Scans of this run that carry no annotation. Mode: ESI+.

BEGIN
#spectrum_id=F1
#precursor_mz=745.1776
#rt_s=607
117.0946 = 5 | 337.0993 = 6 | 745.1792 = 100
END

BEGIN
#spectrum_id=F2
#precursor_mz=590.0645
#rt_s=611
155.0745 = 4 | 175.0684 = 3 | 558.0067 = 4 | 559.0151 = 4 | 587.0476 = 3 | 587.5435 = 3
590.0654 = 100
END

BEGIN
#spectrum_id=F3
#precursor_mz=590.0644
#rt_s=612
154.0565 = 3 | 155.0824 = 3 | 174.0725 = 3 | 203.0902 = 3 | 251.0619 = 3 | 590.0652 = 100
END

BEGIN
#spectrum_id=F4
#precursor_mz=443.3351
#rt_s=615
443.2798 = 6 | 443.3345 = 100
END

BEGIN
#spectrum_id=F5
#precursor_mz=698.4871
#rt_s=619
695.2245 = 5 | 698.4899 = 100
END

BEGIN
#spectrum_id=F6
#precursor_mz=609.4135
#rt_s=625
174.0666 = 2 | 203.0933 = 2 | 232.1120 = 3 | 233.1128 = 2 | 233.1715 = 2 | 261.1339 = 3
331.2010 = 2 | 371.2466 = 2 | 380.2433 = 1 | 389.2492 = 2 | 409.2628 = 2 | 423.1965 = 2
447.2903 = 3 | 505.3384 = 3 | 563.3793 = 3 | 609.4136 = 100
END

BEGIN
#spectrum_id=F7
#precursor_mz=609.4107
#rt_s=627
115.0767 = 2 | 117.0905 = 2 | 155.0806 = 2 | 174.0733 = 3 | 175.1256 = 2 | 203.0954 = 4
232.1106 = 3 | 233.1019 = 2 | 261.1306 = 2 | 389.2516 = 3 | 447.2953 = 4 | 466.7992 = 2
563.3829 = 2 | 609.4134 = 100
END

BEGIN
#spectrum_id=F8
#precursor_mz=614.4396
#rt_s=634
87.0452 = 60 | 99.0828 = 33 | 108.0848 = 100 | 117.0893 = 76 | 137.1082 = 53 | 157.1193 = 42
166.1288 = 37 | 174.0731 = 50 | 175.1333 = 53 | 331.2117 = 56 | 389.2409 = 42 | 447.2915 = 46
503.3230 = 49 | 505.3308 = 66
END

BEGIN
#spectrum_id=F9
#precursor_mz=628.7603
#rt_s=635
496.3366 = 4 | 625.0342 = 5 | 625.5010 = 4 | 626.0279 = 4 | 628.7602 = 100
END

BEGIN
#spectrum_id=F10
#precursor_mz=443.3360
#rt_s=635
441.3182 = 6 | 443.3359 = 100
END

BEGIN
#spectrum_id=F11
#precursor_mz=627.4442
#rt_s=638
174.0712 = 3 | 203.0929 = 3 | 542.0061 = 6 | 623.0336 = 4 | 624.0335 = 100 | 624.3825 = 4
625.0371 = 12
END

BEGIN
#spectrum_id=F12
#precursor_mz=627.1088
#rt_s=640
117.0908 = 3 | 389.2469 = 4 | 447.2979 = 4 | 542.0091 = 6 | 560.0186 = 4 | 623.0312 = 12
624.0347 = 100 | 625.0366 = 13
END

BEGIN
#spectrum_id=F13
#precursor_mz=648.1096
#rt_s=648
108.0896 = 6 | 337.1049 = 88 | 338.1076 = 11 | 389.2505 = 6 | 409.2684 = 5 | 467.3115 = 8
496.3240 = 6 | 496.8328 = 6 | 621.4207 = 6 | 648.1093 = 100
END

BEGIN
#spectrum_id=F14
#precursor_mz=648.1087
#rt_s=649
117.0940 = 3 | 337.1051 = 43 | 338.1103 = 5 | 409.2658 = 3 | 438.2900 = 3 | 447.2910 = 4
563.3802 = 5 | 621.4217 = 4 | 648.1080 = 100
END

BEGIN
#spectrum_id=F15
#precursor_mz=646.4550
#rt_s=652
115.0749 = 24 | 117.0924 = 39 | 155.0798 = 22 | 174.0724 = 27 | 175.1343 = 23 | 186.1235 = 28
203.0929 = 24 | 233.1732 = 22 | 313.1999 = 22 | 331.2090 = 27 | 337.1042 = 100 | 371.2374 = 19
380.2487 = 31 | 389.2502 = 44 | 409.2586 = 43 | 409.7701 = 46 | 438.2921 = 37 | 445.2792 = 20
447.2971 = 86 | 467.3153 = 24 | 467.8134 = 24 | 496.3315 = 46 | 496.8358 = 28 | 505.3378 = 32
525.3572 = 39 | 525.8480 = 22 | 554.8735 = 25 | 563.3732 = 45 | 621.4112 = 49 | 622.4228 = 19
END

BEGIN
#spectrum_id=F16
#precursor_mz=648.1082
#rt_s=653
115.0749 = 2 | 117.0887 = 2 | 155.0801 = 2 | 157.1244 = 2 | 175.1334 = 3 | 186.1239 = 3
203.0932 = 3 | 232.1138 = 2 | 233.1776 = 2 | 290.1506 = 1 | 313.1952 = 2 | 322.2072 = 2
337.1034 = 17 | 338.1089 = 4 | 342.2249 = 2 | 351.2237 = 2 | 371.2359 = 2 | 389.2556 = 3
409.2679 = 4 | 409.7695 = 3 | 438.2864 = 6 | 447.2919 = 4 | 467.3136 = 4 | 467.8082 = 2
496.3398 = 2 | 496.8385 = 2 | 505.3327 = 3 | 516.3441 = 1 | 554.3702 = 2 | 563.3755 = 3
621.4221 = 4 | 622.4267 = 2 | 648.1070 = 100
END

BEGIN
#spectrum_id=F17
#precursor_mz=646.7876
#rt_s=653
117.0914 = 20 | 155.0782 = 14 | 157.1239 = 12 | 174.0720 = 15 | 175.1321 = 15 | 186.1245 = 18
203.0913 = 14 | 204.0907 = 10 | 232.1094 = 8 | 329.1911 = 10 | 331.2083 = 15 | 337.1042 = 100
342.2148 = 10 | 380.2499 = 18 | 380.7540 = 12 | 389.2562 = 33 | 400.2617 = 8 | 409.2657 = 12
409.7703 = 12 | 437.2827 = 9 | 438.2876 = 38 | 438.7866 = 13 | 447.2937 = 32 | 467.3027 = 20
487.3183 = 8 | 496.3296 = 12 | 497.3315 = 8 | 505.3353 = 25 | 525.3565 = 16 | 525.8506 = 9
563.3700 = 15 | 564.3754 = 9 | 621.4156 = 25 | 622.4199 = 9
END

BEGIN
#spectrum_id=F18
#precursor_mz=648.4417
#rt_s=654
117.0938 = 2 | 155.0759 = 2 | 157.1034 = 2 | 175.1330 = 2 | 186.1238 = 1 | 203.0903 = 1
232.1111 = 1 | 262.1340 = 1 | 313.2042 = 3 | 322.2064 = 2 | 331.2092 = 1 | 337.1040 = 23
338.1081 = 3 | 351.2207 = 1 | 371.2370 = 1 | 380.2497 = 2 | 389.2543 = 3 | 409.2691 = 4
409.7670 = 2 | 437.2827 = 1 | 438.2881 = 3 | 447.2959 = 6 | 448.2948 = 1 | 467.3101 = 3
467.8141 = 1 | 496.3293 = 2 | 496.8376 = 2 | 505.3366 = 4 | 506.3427 = 1 | 525.8616 = 1
563.3735 = 4 | 612.9057 = 1 | 621.4171 = 3 | 622.4253 = 2 | 641.4312 = 1 | 648.4413 = 100
END

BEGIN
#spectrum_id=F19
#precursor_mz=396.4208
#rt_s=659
144.1354 = 3 | 396.4197 = 100
END

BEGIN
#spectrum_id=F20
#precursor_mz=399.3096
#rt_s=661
115.9642 = 10 | 116.9732 = 6 | 133.9746 = 7 | 396.3487 = 5 | 396.4206 = 57 | 397.2932 = 7
397.4229 = 24 | 399.3089 = 100
END

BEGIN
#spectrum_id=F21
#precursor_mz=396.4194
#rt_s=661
396.4204 = 100
END

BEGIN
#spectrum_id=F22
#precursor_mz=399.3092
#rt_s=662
115.9649 = 11 | 117.9602 = 5 | 118.9635 = 5 | 149.9888 = 5 | 396.4222 = 23 | 397.2979 = 7
397.4253 = 11 | 399.3095 = 100
END

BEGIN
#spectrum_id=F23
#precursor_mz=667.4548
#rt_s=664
99.0796 = 6 | 232.1134 = 6 | 302.2019 = 4 | 313.1999 = 5 | 371.2408 = 4 | 380.2407 = 8
389.2572 = 7 | 408.2630 = 4 | 409.2646 = 5 | 438.2913 = 7 | 438.7935 = 7 | 447.2976 = 7
467.3113 = 6 | 496.3310 = 6 | 496.8484 = 4 | 505.3325 = 10 | 525.3619 = 5 | 525.8615 = 4
563.3828 = 7 | 583.3893 = 4 | 621.4129 = 6 | 622.4108 = 4 | 664.4564 = 4 | 667.4518 = 100
END

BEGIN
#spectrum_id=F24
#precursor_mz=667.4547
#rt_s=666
117.0911 = 3 | 175.1356 = 2 | 186.1232 = 2 | 203.0946 = 3 | 232.1085 = 3 | 313.2023 = 3
351.2285 = 2 | 380.2438 = 4 | 380.7480 = 3 | 389.2498 = 5 | 409.2734 = 4 | 438.2864 = 3
447.2934 = 6 | 449.3015 = 2 | 467.3049 = 4 | 467.8084 = 4 | 468.3090 = 2 | 487.3228 = 3
496.3224 = 3 | 496.8298 = 2 | 505.3293 = 5 | 525.3530 = 2 | 525.8572 = 2 | 554.3738 = 3
554.8755 = 4 | 563.3765 = 7 | 612.9218 = 2 | 621.4104 = 3 | 664.4709 = 3 | 667.4531 = 100
END

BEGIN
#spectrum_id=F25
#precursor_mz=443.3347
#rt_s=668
399.2388 = 7 | 441.3232 = 5 | 443.3351 = 100
END

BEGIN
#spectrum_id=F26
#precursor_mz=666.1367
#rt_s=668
115.0725 = 24 | 117.0879 = 59 | 157.1038 = 36 | 175.1277 = 24 | 233.1722 = 29 | 261.1344 = 28
313.2044 = 28 | 331.2002 = 22 | 351.2250 = 30 | 371.2395 = 28 | 380.2472 = 75 | 380.7473 = 28
389.2491 = 88 | 409.2693 = 60 | 409.7693 = 26 | 438.2839 = 42 | 438.7940 = 35 | 447.2972 = 39
448.3024 = 22 | 467.3069 = 54 | 487.3323 = 30 | 496.3368 = 30 | 496.8364 = 22 | 505.3357 = 52
506.3323 = 22 | 525.3536 = 22 | 525.8527 = 32 | 554.3735 = 36 | 554.8717 = 21 | 563.3771 = 100
583.8912 = 46 | 612.4131 = 27 | 621.4199 = 64 | 663.4698 = 46 | 664.4775 = 28
END

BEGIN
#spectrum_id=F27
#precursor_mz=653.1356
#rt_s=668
87.0438 = 8 | 99.0834 = 5 | 108.0847 = 6 | 115.0779 = 4 | 117.0900 = 15 | 137.1071 = 5
157.1197 = 11 | 166.1250 = 6 | 175.1362 = 5 | 186.1225 = 4 | 233.1743 = 4 | 291.2142 = 4
337.1054 = 100 | 338.1089 = 27 | 389.2468 = 6 | 447.2968 = 6 | 505.3449 = 7 | 563.3920 = 7
END

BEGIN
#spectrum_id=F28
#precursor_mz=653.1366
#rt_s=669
87.0449 = 4 | 99.0826 = 6 | 108.0841 = 7 | 115.0758 = 6 | 117.0902 = 11 | 137.1045 = 5
166.1266 = 5 | 175.1310 = 6 | 186.1235 = 7 | 233.1761 = 3 | 337.1044 = 100 | 338.1075 = 19
339.1155 = 3 | 389.2476 = 6 | 390.2526 = 3 | 447.2949 = 4 | 505.3280 = 6 | 563.3772 = 4
621.4218 = 5
END

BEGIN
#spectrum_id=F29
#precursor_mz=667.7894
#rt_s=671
117.0918 = 2 | 157.1058 = 2 | 157.1235 = 1 | 174.0732 = 4 | 175.1317 = 3 | 186.1243 = 2
232.1135 = 2 | 233.1752 = 1 | 331.2076 = 2 | 351.2267 = 3 | 371.2333 = 2 | 380.2467 = 5
389.2512 = 5 | 409.2651 = 4 | 409.7632 = 2 | 438.2917 = 5 | 438.7926 = 3 | 447.2942 = 7
467.3092 = 5 | 467.8168 = 2 | 495.3154 = 1 | 496.3334 = 4 | 496.8354 = 2 | 497.3410 = 2
505.3343 = 3 | 506.3395 = 2 | 525.3554 = 2 | 563.3784 = 4 | 621.4189 = 3 | 667.7881 = 100
END

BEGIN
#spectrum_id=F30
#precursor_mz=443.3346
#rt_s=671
123.1193 = 4 | 389.1714 = 6 | 443.3352 = 100
END

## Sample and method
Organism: Homo sapiens
Acquired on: maXis
Preparation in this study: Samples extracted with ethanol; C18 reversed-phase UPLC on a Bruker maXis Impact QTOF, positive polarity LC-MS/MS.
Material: skin swab
Clinical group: healthy late preterm infant
Method: C18 RP-UPLC maXis Impact positive mode
Repository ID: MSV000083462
